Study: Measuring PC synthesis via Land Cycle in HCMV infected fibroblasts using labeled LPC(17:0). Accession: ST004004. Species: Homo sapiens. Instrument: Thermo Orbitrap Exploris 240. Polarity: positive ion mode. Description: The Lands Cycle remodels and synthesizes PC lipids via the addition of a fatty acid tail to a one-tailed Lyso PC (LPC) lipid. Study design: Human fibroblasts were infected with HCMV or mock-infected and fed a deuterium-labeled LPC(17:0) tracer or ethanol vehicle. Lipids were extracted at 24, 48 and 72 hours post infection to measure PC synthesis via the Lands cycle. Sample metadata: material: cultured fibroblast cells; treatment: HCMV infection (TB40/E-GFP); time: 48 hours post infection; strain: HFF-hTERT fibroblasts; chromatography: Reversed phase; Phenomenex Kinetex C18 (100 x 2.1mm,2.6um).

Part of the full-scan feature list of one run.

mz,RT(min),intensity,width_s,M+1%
646.4736,21.77,5.3e4,25,-
602.4473,21.78,8.5e4,17,28
648.5254,21.78,5.9e4,13,-
613.5151,21.81,5.6e4,9,-
594.1608,21.84,2.5e5,3,24
599.1160,21.84,9.1e4,3,-
704.5155,21.84,7.8e4,11,-
310.0086,21.84,7.3e4,14,-
476.3068,21.85,8.6e4,5,-
690.5002,21.85,5.3e4,8,-
295.9566,21.86,1.1e5,13,-
445.2334,21.87,2.2e5,7,26
278.2454,21.87,1.4e5,248,-
564.3589,21.87,1.4e5,4,-
520.3333,21.87,1.2e5,5,35
446.2902,21.87,8.7e4,5,28
608.3853,21.88,8.5e4,4,-
415.1521,21.88,8.1e4,9,30
397.1413,21.88,7.8e4,27,30
505.1989,21.88,5.8e4,19,-
420.8852,21.91,1.0e5,14,-
760.8227,21.93,1.2e5,10,-
556.8602,21.93,8.6e4,12,-
828.8102,21.93,7.5e4,11,-
515.8917,21.93,6.2e4,10,-
692.8353,21.94,1.4e5,11,-
488.8727,21.94,9.2e4,12,-
624.8478,21.94,9.0e4,12,-
719.8544,21.94,7.0e4,10,-
607.4340,21.94,6.0e4,18,40
744.8519,21.94,6.0e4,13,-
651.8670,21.94,5.5e4,12,-
838.8389,21.95,2.2e5,9,15
497.3819,21.95,9.8e4,11,-
696.8470,21.95,6.8e4,12,-
770.8514,21.96,2.3e5,10,15
379.1308,21.96,9.5e4,20,-
906.8254,21.96,9.1e4,9,-
579.4024,21.96,7.0e4,18,-
429.2403,21.96,6.6e4,20,-
702.8640,21.97,3.7e5,11,12
634.8765,21.97,2.5e5,11,14
540.8895,21.97,8.2e4,13,-
787.8416,21.97,6.0e4,10,-
430.9139,21.98,4.9e5,13,8
566.8889,21.98,3.2e5,11,11
498.9014,21.98,3.2e5,11,9
608.8771,21.98,1.2e5,13,-
447.9041,21.98,7.2e4,14,-
974.8133,21.98,6.0e4,9,-
676.8650,21.98,5.5e4,12,-
226.9515,21.99,4.1e5,15,-
362.9265,21.99,1.7e5,14,-
472.9021,21.99,7.1e4,15,-
628.8595,21.99,5.8e4,12,-
424.8971,22.00,7.3e4,16,-
492.8846,22.03,5.9e4,18,-
760.5859,22.19,1.1e5,3,52
790.5602,22.26,6.0e4,38,-
746.5699,22.48,7.1e4,4,53
813.6851,22.48,6.8e4,4,47
760.5857,22.50,6.3e5,4,47
786.6014,22.50,3.0e5,4,52
732.5545,22.50,2.5e5,4,49
788.6169,22.50,2.2e5,4,45
758.5703,22.50,1.3e5,4,56
703.5754,22.50,7.5e4,4,37
706.5387,22.50,6.7e4,5,40
918.3298,22.87,5.8e4,17,44
513.8426,22.89,1.5e5,3,-
760.5857,23.16,6.6e4,4,50
513.8428,23.39,6.0e4,4,-
282.9050,23.65,1.0e5,91,-
214.9176,23.65,8.5e4,81,-
418.8800,23.75,6.0e4,89,-
350.8925,23.92,1.0e5,119,-
513.8426,25.22,8.7e4,6,-
484.2690,26.50,2.2e5,86,41
221.1172,26.52,1.0e5,21,25
274.2740,26.53,1.1e5,18,-
295.1903,26.53,6.8e4,18,-
277.1798,26.55,8.7e4,26,-
521.3272,26.56,5.3e4,7,-
363.1567,26.58,7.1e4,55,26
309.2060,26.58,6.9e4,16,-
358.2013,26.59,5.4e5,84,23
418.2588,26.59,3.3e5,47,29
502.3526,26.59,1.2e5,77,-
479.3197,26.59,1.1e5,16,-
448.2695,26.59,8.2e4,18,-
453.2247,26.59,7.4e4,26,26
543.3401,26.59,5.6e4,9,79
720.4106,26.59,5.3e4,13,50
424.2175,26.60,6.2e4,20,-
562.4101,26.60,6.2e4,20,46
848.5157,26.60,5.9e4,13,68
704.5159,26.61,6.6e4,11,-
357.1471,26.61,6.3e4,9,-
483.2716,26.62,1.6e5,23,-
616.4630,26.63,1.1e5,18,-
660.4894,26.63,9.8e4,11,32
251.1642,26.63,8.1e4,15,-
892.5417,26.63,6.1e4,10,-
936.5678,26.63,5.4e4,8,61
514.3947,26.63,5.3e4,23,-
423.2139,26.64,2.4e5,80,-
327.0781,26.64,5.9e4,20,-
804.4890,26.64,5.6e4,11,58
223.0637,26.65,6.3e4,45,-
478.3163,26.66,2.7e5,25,-
572.4367,26.66,1.4e5,15,34
371.1628,26.66,7.6e4,12,23
718.5313,26.66,6.3e4,8,-
617.4662,26.66,5.9e4,7,-
466.2588,26.67,1.8e5,23,-
630.4786,26.67,1.3e5,10,-
528.4106,26.67,1.3e5,18,34
531.2716,26.67,1.1e5,9,-
760.4631,26.67,5.8e4,11,-
716.4365,26.67,5.2e4,13,-
526.3162,26.68,1.6e5,13,32
484.3843,26.68,1.2e5,16,30
471.2141,26.69,1.1e5,33,-
299.0617,26.69,7.0e4,78,-
617.3847,26.70,7.5e4,6,48
610.4104,26.70,6.0e4,13,44
467.2621,26.70,5.6e4,13,-
399.2508,26.70,5.5e4,10,-
335.2793,26.70,5.3e4,14,-
330.3367,26.70,5.2e4,13,-
414.2632,26.71,1.2e5,8,-
702.4001,26.71,1.0e5,8,45
550.3527,26.71,9.3e4,21,-
595.3716,26.71,8.0e4,8,-
642.3426,26.71,7.5e4,11,51
551.3444,26.71,5.6e4,11,79
542.4262,26.73,1.5e5,17,46
586.4523,26.73,1.4e5,16,44
674.5050,26.73,9.1e4,16,-
440.3583,26.73,8.8e4,16,29
573.3583,26.73,7.2e4,8,-
574.3162,26.73,6.6e4,13,49
442.2952,26.73,5.8e4,6,-
634.4526,26.73,5.2e4,11,57
571.4608,26.74,6.5e4,13,-
952.5782,26.74,6.1e4,9,-
504.3529,26.75,8.9e4,9,-
600.4678,26.75,7.4e4,12,48
396.3321,26.75,6.4e4,16,-
762.4582,26.75,6.3e4,10,-
996.6042,26.75,5.5e4,6,77
498.3999,26.76,1.7e5,13,30
908.5522,26.76,7.0e4,11,64
702.5362,26.76,5.7e4,11,49
614.4836,26.77,1.3e5,10,-
454.3738,26.77,9.6e4,17,-
644.4945,26.77,5.8e4,17,-
475.2972,26.78,1.5e5,12,-
403.2327,26.78,1.3e5,14,-
556.4418,26.78,1.0e5,14,31
497.2791,26.80,8.7e4,12,50
425.2143,26.81,1.1e5,13,-
512.4157,26.81,1.0e5,15,33
492.3234,26.81,6.7e4,11,38
864.5258,26.81,6.5e4,9,-
519.2607,26.81,6.2e4,10,-
658.5102,26.82,9.4e4,14,50
410.3476,26.82,7.8e4,14,-
615.4872,26.82,6.5e4,13,-
424.3632,26.82,6.0e4,11,-
236.1726,26.82,5.7e4,9,-
483.4085,26.82,5.5e4,16,-
500.3944,26.83,2.9e5,13,39
358.3680,26.83,1.7e5,11,29
468.3895,26.83,8.4e4,13,-
576.4177,26.83,7.0e4,9,-
776.4735,26.83,6.7e4,5,39
430.3891,26.83,6.4e4,11,-
527.4347,26.83,6.0e4,14,-
628.4993,26.84,9.8e4,11,-
906.2594,26.84,6.1e4,7,83
672.5262,26.84,5.6e4,13,-
476.3007,26.84,5.2e4,11,-
570.4575,26.85,1.7e5,15,-
394.3529,26.86,5.6e4,15,-
482.4051,26.87,1.9e5,13,-
526.4313,26.87,1.6e5,16,-
251.0468,26.87,1.1e5,16,-
568.3633,26.87,1.1e5,66,-
520.3632,26.87,9.0e4,68,-
540.4468,26.91,1.3e5,13,-
372.3473,26.91,5.3e4,18,-
376.2119,26.93,3.6e5,91,-
496.4207,26.93,1.5e5,12,-
584.4730,26.93,1.2e5,11,28
438.3789,26.94,1.2e5,16,-
835.2395,26.95,6.4e4,29,-
409.1621,26.96,6.5e4,70,31
541.4502,26.96,5.4e4,10,-
622.5153,26.97,1.2e5,6,35
396.3474,26.97,5.8e4,21,-
354.2696,26.98,5.2e4,15,-
279.2488,26.99,7.0e4,17,-
408.3685,27.01,6.8e4,8,-
538.1628,27.01,5.6e4,9,-
615.4552,27.01,5.5e4,6,74
399.3664,27.02,1.2e5,12,-
452.3945,27.02,1.1e5,13,-
313.2737,27.02,1.1e5,17,-
278.2454,27.03,3.1e5,20,-
429.0887,27.05,6.2e4,33,46
469.2196,27.05,6.0e4,51,-
353.2662,27.06,2.0e5,15,-
442.2281,27.07,8.8e4,23,-
331.2843,27.08,7.2e4,13,-
282.2791,27.09,8.6e4,19,23
380.3524,27.09,7.5e4,16,35
398.3629,27.10,4.1e5,16,-
420.3448,27.10,1.0e5,14,43
283.2632,27.12,5.6e4,13,-
702.2138,27.17,5.4e4,6,70
483.3467,27.19,1.0e5,11,43
760.5853,27.20,6.2e4,21,-
437.3237,27.21,5.4e4,11,-
306.2768,27.22,2.6e5,14,24
382.3011,27.22,8.5e4,11,-
427.1726,27.23,8.8e4,45,-
286.3014,27.25,1.5e5,13,-
363.2530,27.25,6.4e4,13,-
381.2976,27.29,3.7e5,11,-
341.3050,27.29,1.6e5,11,-
359.3156,27.29,1.3e5,11,-
377.2153,27.32,1.0e5,76,-
310.3104,27.33,7.2e4,15,25
776.2324,27.38,6.8e4,4,53
436.3424,27.40,5.2e4,18,-
336.3261,27.42,7.2e4,8,-
440.3022,27.42,6.1e4,9,-
497.3816,27.43,5.5e4,26,-
489.2247,27.44,1.9e5,86,-
441.2248,27.45,3.2e5,84,-
381.1674,27.45,2.0e5,76,-
790.5594,27.45,6.9e4,57,-
472.4360,27.47,1.4e5,11,-
372.3190,27.47,9.2e4,12,-
460.3057,27.47,6.3e4,63,-
436.3252,27.47,5.4e4,9,-
495.4139,27.47,5.2e4,11,-
464.3733,27.48,3.1e5,13,-
209.1172,27.48,2.1e5,88,-
803.5434,27.48,2.1e5,9,-
400.1813,27.48,1.3e5,69,-
558.4727,27.48,1.3e5,50,-
798.5881,27.48,9.1e4,8,54
422.2174,27.48,8.5e4,40,-
670.5980,27.48,5.9e4,30,-
701.2533,27.48,5.8e4,15,-
474.3788,27.49,7.5e4,11,-
425.1742,27.49,6.2e4,37,-
494.4112,27.50,4.0e5,11,-
404.2068,27.50,1.4e5,87,-
464.2642,27.50,7.6e4,21,-
371.3156,27.51,4.0e5,11,-
436.2694,27.51,3.1e5,88,28
429.2402,27.51,1.3e5,13,38
804.5468,27.51,1.3e5,9,32
465.3765,27.51,1.2e5,6,-
261.1485,27.51,8.8e4,13,-
490.3889,27.51,8.2e4,11,36
643.5702,27.51,6.1e4,6,-
425.3626,27.51,5.9e4,13,-
279.1590,27.52,5.9e5,13,18
399.1779,27.52,5.2e5,79,-
435.3218,27.52,2.1e5,12,-
419.2429,27.52,5.3e4,45,-
394.2225,27.53,3.7e5,95,-
473.4393,27.53,6.2e4,11,-
535.3967,27.53,5.4e4,24,-
312.3261,27.55,1.6e5,9,30
397.3313,27.56,9.5e4,47,-
405.3000,27.57,5.8e4,9,-
425.4465,27.58,5.4e4,8,-
395.2260,27.59,9.7e4,69,-
559.4760,27.59,5.5e4,36,-
615.5385,27.59,5.5e4,11,-
439.4622,27.60,3.5e5,8,29
321.3153,27.61,1.3e5,8,20
360.3238,27.62,3.8e5,9,26
642.5667,27.62,8.2e4,41,-
303.3046,27.62,6.8e4,9,-
489.3131,27.63,2.4e5,7,38
530.4415,27.63,1.1e5,35,-
614.5355,27.63,1.1e5,32,-
340.3486,27.63,1.0e5,10,-
590.4335,27.63,7.5e4,8,51
442.3015,27.71,9.1e4,13,-
366.3731,27.73,2.7e5,9,31
490.2281,27.74,5.9e4,88,-
520.4361,27.75,5.9e5,9,40
506.4205,27.75,1.6e5,9,32
572.4886,27.75,5.6e4,10,42
441.2976,27.77,3.2e5,14,-
586.5043,27.78,2.6e5,14,36
507.3657,27.81,1.9e5,11,32
369.3000,27.81,1.7e5,22,-
341.2687,27.81,1.3e5,11,-
502.4104,27.83,4.2e5,11,27
